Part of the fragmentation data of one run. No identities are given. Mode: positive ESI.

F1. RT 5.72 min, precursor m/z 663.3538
strong (>30%): 337.1021
medium (5-30%): 89.0613 155.1420 172.1154 177.0838 191.0250 191.0653 234.1286 237.1326 248.1395 269.0377 270.9842 323.1353 325.2037 338.1093 339.1090 345.1731 360.2577 363.2061 365.1312 418.2098 421.2531 447.0220 466.7047 469.0527 543.0493 656.6951 660.3663

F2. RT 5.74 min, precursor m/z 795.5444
strong (>30%): 795.5472
medium (5-30%): 337.1049 793.4675
weak (<5%): 184.0711 227.1271 258.9437 328.8846 338.0996 363.1859 379.2458 432.3561 445.9373 463.3095 469.2161 469.3317 483.3198 494.1325 587.3503 594.0103 613.3069 697.3350 722.9460 731.3486 749.3934 758.2421 766.9888 780.8477 792.6124

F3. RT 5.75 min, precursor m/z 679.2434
strong (>30%): 337.1053 365.1340
medium (5-30%): 337.0284 338.1074 366.1364 386.3691 561.3547 597.3743 611.4318 656.2818 677.4098
weak (<5%): 102.0545 164.9294 181.0520 181.1151 186.9866 250.8922 273.1476 284.0490 302.8238 312.0637 367.1257 367.1787 384.8464 623.2593 663.4039 675.4163 677.2988

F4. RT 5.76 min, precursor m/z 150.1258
strong (>30%): 150.1274
medium (5-30%): 135.1031
weak (<5%): 103.0039 105.0327 120.0766 134.0960 136.1067

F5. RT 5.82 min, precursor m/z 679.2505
strong (>30%): 337.1044 365.1351
medium (5-30%): 338.1071 366.1372
weak (<5%): 339.1107

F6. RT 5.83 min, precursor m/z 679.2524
strong (>30%): 337.1030 365.1361
medium (5-30%): 338.1104 366.1355
weak (<5%): 147.1191 164.9255 343.2548 367.1381 402.7348 565.3453 655.0183

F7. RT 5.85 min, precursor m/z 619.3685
strong (>30%): 619.3613
medium (5-30%): 83.0521 112.9156 123.0140 143.1063 192.0742 202.1292 208.9223 213.0867 233.0737 234.9257 243.2888 308.1245 322.9683 337.1035 389.1882 389.2569 426.2837 433.2290 517.2951 521.2911 539.2809 559.2384 573.3511 574.3300 580.9207 586.8323 601.3935

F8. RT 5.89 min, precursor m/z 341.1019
strong (>30%): 105.0348 163.0751
medium (5-30%): 86.0964 123.0394 139.0750 142.9401 143.1037 149.0908 156.1479 164.0811 192.9460 199.1426 255.0320 255.0971 266.8940 274.8799 292.0686 300.1801 306.1783 314.2226 338.7056 339.0997 339.1667

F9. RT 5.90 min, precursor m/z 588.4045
strong (>30%): 588.4084
medium (5-30%): 177.0941 179.7958 224.9774 227.1247 234.9551 242.2858 243.2878 291.1948 309.0006 309.0787 328.2950 337.0938 351.1880 360.2164 381.2188 389.2263 390.2388 404.2475 418.2276 421.1527 502.8143 527.8795 544.7703 574.3753 580.3199 585.3816
weak (<5%): 133.0656

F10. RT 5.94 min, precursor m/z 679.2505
strong (>30%): 337.1042 365.1367
medium (5-30%): 338.1066 366.1400
weak (<5%): 337.2055 339.1082 367.1427

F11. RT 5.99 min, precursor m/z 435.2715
strong (>30%): 347.1803 365.1375 435.2744
medium (5-30%): 172.9307 195.0607 232.8190 264.2415 317.1819 319.1912 345.2476 348.1802 349.1901 365.0694 366.1410 417.2661 418.2699 433.2581 433.2998
weak (<5%): 121.1021 143.0837 146.9809 235.0080 263.2365 302.0457 308.9011 358.2467 428.2591 433.1714

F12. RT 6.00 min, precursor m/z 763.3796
strong (>30%): 421.2337
medium (5-30%): 321.1431 365.1350 419.1835 422.2354
weak (<5%): 322.1508 366.1381 423.2431 761.4493

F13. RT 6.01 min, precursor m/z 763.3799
strong (>30%): 365.1338 421.2312
medium (5-30%): 321.1468 419.1831 420.1857 422.2357 423.2408
weak (<5%): 133.1005 146.9820 163.0784 320.9782 366.1314 417.2514 418.2658 419.2803 421.1566 423.0935 424.2416 555.3375

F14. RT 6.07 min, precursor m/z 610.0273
strong (>30%): 610.0223
medium (5-30%): 89.0603 102.0678 104.0395 133.0834 144.0788 177.1168 188.0999 309.2435 321.2392 364.2160 365.1413 451.2193 561.1511 602.6945 603.3647 608.0283 608.3731
weak (<5%): 122.0685 198.0907 210.1119 291.2306 337.1162 343.2173 355.7255 421.2003 496.2980 539.2649

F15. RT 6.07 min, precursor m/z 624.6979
strong (>30%): 365.1361 624.6976
medium (5-30%): 85.1009 89.0628 133.0871 149.0922 157.0869 166.0858 221.1363 243.1201 254.1355 311.2032 366.1571 406.2599 407.2095 455.1447 522.9916 581.3002 582.9775 611.1949 616.3928 617.3657 617.7313 622.0423 622.4092 622.6855 622.7702 623.0468

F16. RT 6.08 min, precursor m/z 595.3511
strong (>30%): 595.3482
medium (5-30%): 89.0595 127.1438 144.0765 210.1129 333.2106 337.0984 407.2017 593.3633 593.7001
weak (<5%): 133.0894 135.1231 166.0862 177.1135 213.0910 221.1452 347.2155 353.1650 377.7872 423.2073 529.2814 545.9579 593.3273

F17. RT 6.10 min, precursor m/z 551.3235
strong (>30%): 551.3261
medium (5-30%): 89.0603 133.0853 291.2350 548.3284 549.6588
weak (<5%): 155.0989 166.0918 177.1123 188.1022 209.1178 210.1235 232.1308 247.2036 250.8003 267.1729 283.1826 333.7213 338.1097 377.7440 432.2812 451.2300 542.3399 544.3422 544.6695 548.3681 549.3483 549.3786

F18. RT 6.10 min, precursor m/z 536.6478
strong (>30%): 536.6462
medium (5-30%): 86.1054 89.0600 127.1468 133.0858 144.0856 155.0997 164.1080 175.0921 188.1058 221.1377 465.6785 534.6448 534.9928
weak (<5%): 85.1026 94.0707 131.0637 142.0541 177.1111 271.1509 289.6980 309.1566 311.2011 343.2255 407.2097 529.6477 529.9673 534.3869

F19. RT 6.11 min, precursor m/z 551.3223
strong (>30%): 551.3240
medium (5-30%): 89.0610 133.0848 166.0926 188.1030 232.1270 254.1449 451.2268 502.2924 549.3326
weak (<5%): 80.0484 128.1494 149.0937 203.1138 210.1171 254.1086 291.2291 311.1971 337.1121 339.1081 355.2329 363.1764 391.2319 407.2094 441.2380 528.0141 549.3766 549.6429

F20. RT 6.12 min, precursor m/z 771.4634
strong (>30%): 771.4643
medium (5-30%): 768.9866 769.4821
weak (<5%): 89.0595 133.0855 134.0851 146.0943 243.1492 247.2087 287.1394 291.2375 365.1574 441.2724 451.2353 497.1079 521.9685 551.2884 556.6528 633.9218 661.3890 694.9440 705.9248 708.9265 713.4036 728.4083 760.4752 767.4971 768.4510

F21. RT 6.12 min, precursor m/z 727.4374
strong (>30%): 724.9554 727.4362
medium (5-30%): 177.1121 684.3871 725.4556
weak (<5%): 121.0642 132.0774 133.0855 140.0742 221.1345 235.1312 243.1485 247.1989 248.2146 287.1483 291.2269 309.1905 337.1053 365.1346 375.1973 376.2068 451.2255 527.2979 716.4601 716.9427 717.3928 724.7841 724.8331

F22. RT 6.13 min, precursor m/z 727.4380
strong (>30%): 724.9604 727.4363
medium (5-30%): 133.0858 725.4636
weak (<5%): 89.0593 102.0675 134.0851 165.0902 177.1134 199.1266 221.1416 243.1515 247.2064 265.1691 271.1521 309.1934 317.2483 336.2644 363.1714 407.2057 495.2542 529.3258 664.3894 683.3607 684.3823 716.4512 716.9478 724.8577

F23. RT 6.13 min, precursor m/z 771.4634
strong (>30%): 768.9792 771.4623
medium (5-30%): 89.0588 133.0853 166.1014 190.1174 287.1473 291.2307 331.1736 337.2013 363.2106 363.7237 365.1316 399.2858 407.1959 420.1492 529.2191 563.3728 573.3425 705.9200 735.4222 760.4711 769.4859
weak (<5%): 176.1452 355.2187 457.2365 562.3261 606.8526

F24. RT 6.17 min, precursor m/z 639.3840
strong (>30%): 639.3843
medium (5-30%): 628.3964 636.9047 637.4084
weak (<5%): 89.0615 121.0637 133.0858 146.0957 166.0910 177.1108 188.1025 199.0793 221.1312 232.1242 243.1580 247.2062 254.1470 287.1393 291.2359 298.1744 309.1889 315.1799 337.1121 365.1313 565.3484 628.8887 629.3985 636.3712

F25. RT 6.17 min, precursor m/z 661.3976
strong (>30%): 661.3959
medium (5-30%): 658.9132 659.4211
weak (<5%): 89.0592 133.0856 147.0778 163.1171 166.0956 167.1150 189.1026 243.1448 254.1493 268.1818 274.2304 276.1454 284.8720 287.0345 292.2372 334.2303 337.1047 355.2351 369.3533 405.7368 495.2605 628.3500 640.3551 650.4141 651.4190

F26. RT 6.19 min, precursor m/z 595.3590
strong (>30%): 595.3568
medium (5-30%): 133.0826 584.3605 592.8782 593.3857
weak (<5%): 85.1002 89.0610 118.0782 121.0688 155.0667 164.1050 177.1097 211.1127 221.1401 247.2033 254.1512 276.1393 291.2389 317.2091 317.2419 391.1919 419.2219 451.2351 521.8055 584.8484 592.3533 592.3979 593.3307

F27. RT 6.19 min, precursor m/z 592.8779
strong (>30%): 89.0614 133.0858 199.1198 291.2317 584.3638 592.8792
medium (5-30%): 85.1029 86.1071 87.0454 131.0684 147.0815 156.0768 177.1126 237.1416 242.2823 247.2179 298.1624 347.2107 351.3549 385.1725 451.2349 495.2509 518.8063 521.7956 522.4974 536.2329 589.3180 589.3981

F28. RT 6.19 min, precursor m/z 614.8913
strong (>30%): 89.0600 133.0853 337.1043 606.8804 614.8870
medium (5-30%): 121.0664 147.0820 164.0951 237.1463 247.2091 269.1572 271.1522 273.2216 301.1390 331.1764 337.1573 338.1071 343.2236 352.9937 543.7803 554.3591 573.8535 574.3171 584.8725 603.9095 606.3831 611.3351 612.3201

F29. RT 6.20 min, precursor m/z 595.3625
strong (>30%): 595.3581
medium (5-30%): 89.0577 121.0691 133.0885 144.0786 177.1095 191.1012 423.1146 584.3702 584.8561 592.8870 593.4019
weak (<5%): 85.1007 145.0841 166.0874 193.1149 199.1229 211.0983 221.1374 305.3818 363.1817 540.8403 553.4666 559.3580 567.3360 591.3646 592.4221 593.3255

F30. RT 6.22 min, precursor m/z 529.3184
strong (>30%): 529.3190
medium (5-30%): 297.1874 359.2140 455.2091 455.3087 527.2885 527.3399
weak (<5%): 107.0715 133.0838 149.0968 149.1333 166.0983 281.0661 293.1319 331.1841 334.2299 337.1058 345.2363 395.7404 421.1941 455.7644 457.2897 467.3683 492.1468 518.3347 519.3420 519.8398 527.5718

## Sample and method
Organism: Homo sapiens
Mass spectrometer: maXis
Preparation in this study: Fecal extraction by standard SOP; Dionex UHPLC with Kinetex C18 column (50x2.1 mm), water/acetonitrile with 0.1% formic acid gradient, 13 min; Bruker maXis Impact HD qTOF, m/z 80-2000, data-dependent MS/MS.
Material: feces
Project: Danone fermentation study
